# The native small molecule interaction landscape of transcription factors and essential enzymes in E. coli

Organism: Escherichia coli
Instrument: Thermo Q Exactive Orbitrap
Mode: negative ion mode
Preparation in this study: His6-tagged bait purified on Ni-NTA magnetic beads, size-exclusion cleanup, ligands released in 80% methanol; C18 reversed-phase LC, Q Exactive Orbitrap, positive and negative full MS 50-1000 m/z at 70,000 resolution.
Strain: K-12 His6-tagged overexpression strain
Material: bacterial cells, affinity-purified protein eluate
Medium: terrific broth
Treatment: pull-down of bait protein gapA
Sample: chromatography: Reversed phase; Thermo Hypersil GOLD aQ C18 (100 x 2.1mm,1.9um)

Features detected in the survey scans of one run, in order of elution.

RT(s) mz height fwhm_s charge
7 269.103 1.0e4 24 -
11 277.144 1.3e4 10 -
13 275.880 1.6e4 37 -
13 194.834 1.1e4 6 -
13 506.831 1.0e4 13 -
14 224.077 6.0e4 50 -
14 352.857 1.5e4 27 -
14 145.040 1.0e4 6 -
15 453.814 1.1e4 10 -
15 216.868 9.3e3 8 -
15 361.863 9.2e3 14 -
16 180.066 1.2e4 37 -
16 362.891 1.1e4 17 -
16 148.039 1.1e4 31 -
16 157.068 9.5e3 28 -
18 221.117 1.3e4 31 -
18 134.060 1.1e4 15 -
18 309.170 1.0e4 14 -
18 160.068 8.9e3 12 -
20 119.049 1.3e4 21 -
20 157.097 9.6e3 8 -
22 130.094 1.3e4 37 -
22 405.286 9.5e3 19 -
23 186.121 1.1e4 37 -
23 164.034 9.0e3 10 -
24 265.144 1.4e4 41 -
24 282.948 1.3e4 46 -
24 311.222 1.0e4 13 -
24 129.029 9.2e3 31 -
25 242.212 1.7e4 37 -
25 239.165 1.1e4 30 -
27 236.173 1.1e4 35 -
28 281.160 1.4e4 32 -
28 283.228 1.2e4 26 -
28 134.060 1.1e4 26 -
28 1281.973 9.7e3 27 -
29 255.087 1.1e4 21 -
29 190.980 8.2e3 8 -
31 298.246 1.3e4 45 -
31 311.150 1.0e4 14 -
31 237.113 1.0e4 26 -
32 240.877 1.2e4 10 -
33 120.080 1.2e4 14 -
33 214.189 1.2e4 35 -
33 161.023 9.4e3 12 -
33 225.076 8.0e3 10 -
34 267.196 9.7e3 12 -
34 226.181 9.3e3 10 -
34 160.909 9.3e3 28 -
36 1381.968 1.7e4 35 -
36 368.870 1.3e4 33 -
37 161.912 6.4e4 27 -
37 197.909 1.3e4 30 -
37 257.175 1.0e4 10 -
38 171.977 1.3e4 19 -
38 297.959 1.1e4 37 -
38 1481.962 9.8e3 12 -
40 186.084 1.3e4 33 -
40 270.904 1.3e4 39 -
40 119.049 9.3e3 6 -
41 336.815 1.2e4 21 -
42 254.901 1.2e4 12 -
42 123.055 1.1e4 13 -
42 311.222 9.8e3 10 -
42 164.034 9.0e3 8 -
43 216.853 8.6e4 39 -
43 146.992 2.3e4 22 -
43 178.843 2.2e4 46 -
43 116.894 1.7e4 44 -
43 197.987 1.1e4 17 -
45 217.853 2.0e4 44 -
45 286.002 1.9e4 18 -
45 147.044 1.1e4 35 -
45 231.175 9.7e3 19 -
45 121.069 9.6e3 9 -
46 201.131 1.1e4 12 -
47 216.033 1.4e4 35 -
49 145.040 1.5e4 30 -
49 196.082 1.4e4 45 -
49 168.019 9.3e3 33 -
50 241.976 4.4e4 17 -
50 151.006 3.2e4 19 -
50 284.867 2.3e4 41 -
50 138.909 1.3e4 46 -
50 492.808 1.3e4 14 -
54 134.935 8.9e4 6 -
55 191.055 1.3e5 5 -
55 267.108 1.0e5 5 -
55 196.024 7.8e4 5 -
55 219.050 6.8e4 4 -
55 191.019 6.6e4 4 -
56 184.061 1.4e5 4 -
56 160.060 1.3e5 14 -
56 185.045 1.2e5 5 -
56 201.053 1.2e5 5 -
56 219.087 1.1e5 5 -
56 279.108 1.1e5 5 -
56 189.076 1.1e5 6 -
56 217.071 1.1e5 5 -
56 221.066 1.1e5 5 -
56 201.040 1.0e5 5 -
56 138.018 9.5e4 7 -
56 199.060 8.6e4 5 -
56 181.013 6.9e4 4 -
56 128.009 6.4e4 5 -
56 229.071 6.0e4 5 -
57 228.124 1.4e5 8 -
57 227.092 1.3e5 6 -
57 169.050 1.0e5 6 -
58 243.123 9.8e4 5 -
60 135.944 1.3e5 7 -
61 145.086 1.2e5 8 -
64 164.977 1.4e5 15 -
64 622.787 1.3e5 12 -
70 1028.638 1.3e5 9 -
71 222.915 1.4e5 14 -
71 566.787 1.2e5 8 -
72 233.102 9.8e4 25 -
74 449.843 1.3e5 15 -
74 304.900 1.1e5 20 -
74 429.846 9.2e4 13 -
74 388.887 7.8e4 6 -
74 191.957 6.8e4 14 -
76 167.052 1.1e5 31 -
76 199.954 1.0e5 17 -
76 161.117 5.4e4 28 -
77 330.880 8.3e4 18 -
77 343.879 7.5e4 6 -
78 165.076 1.1e5 42 -
78 269.958 8.3e4 14 -
78 198.936 7.9e4 27 -
78 138.889 5.2e4 18 -
79 158.943 1.3e5 36 -
79 428.835 4.8e4 6 -
81 207.952 4.7e4 12 -
82 390.831 6.3e4 26 -
83 284.867 1.0e5 37 -
83 456.803 4.8e4 21 -
83 324.859 4.0e4 23 -
83 169.122 3.9e4 104 -
83 119.024 3.7e4 337 -
84 159.102 4.8e4 367 -
84 1070.647 4.1e4 11 -
85 112.039 5.4e4 395 -
85 350.839 5.2e4 18 -
87 147.029 6.0e4 37 -
87 171.019 3.1e4 327 -
87 122.031 3.0e4 175 -
87 135.944 2.8e4 15 -
87 218.895 2.7e4 36 -
88 118.941 2.8e4 34 -
88 170.045 2.4e4 17 -
89 214.108 1.2e5 16 -
89 244.874 9.9e4 38 -
89 133.049 7.8e4 38 -
89 203.092 5.1e4 30 -
89 200.056 4.7e4 22 -
89 217.071 4.2e4 25 -
89 259.118 4.0e4 22 -
89 247.082 3.0e4 10 -
89 275.113 2.3e4 11 -
89 149.063 2.0e4 23 -
90 219.087 4.7e4 21 -
90 261.134 3.6e4 15 -
90 136.961 2.8e4 33 -
90 229.071 2.5e4 19 -
92 125.899 1.2e5 26 -
92 245.102 5.2e4 20 -
92 235.118 2.2e4 10 -
92 215.055 2.2e4 7 -
93 114.935 2.7e4 8 -
93 911.700 2.4e4 11 -
94 289.129 3.9e4 24 -
94 149.023 3.1e4 330 -
95 277.129 8.8e4 17 -
95 906.684 2.0e4 6 -
97 215.092 1.2e5 35 -
97 170.081 1.2e5 20 -
97 156.920 5.7e4 59 -
97 198.040 5.5e4 16 -
97 228.123 2.8e4 10 -
98 152.034 5.3e4 29 -
98 126.091 4.7e4 16 -
98 158.081 3.0e4 348 -
98 168.029 2.6e4 13 -
98 179.055 2.0e4 10 -
98 241.975 2.0e4 13 -
98 168.019 1.9e4 14 -
99 146.045 2.2e4 18 -
100 325.293 2.6e4 301 -
100 118.028 1.8e4 9 -
102 165.091 1.8e4 202 -
102 243.160 1.7e4 9 -
103 125.899 6.3e4 14 -
103 225.185 1.8e4 124 -
104 170.995 1.6e4 9 -
105 192.960 3.2e4 300 -
105 127.014 1.9e4 178 -
105 167.037 1.6e4 14 -
107 746.744 3.6e4 13 -
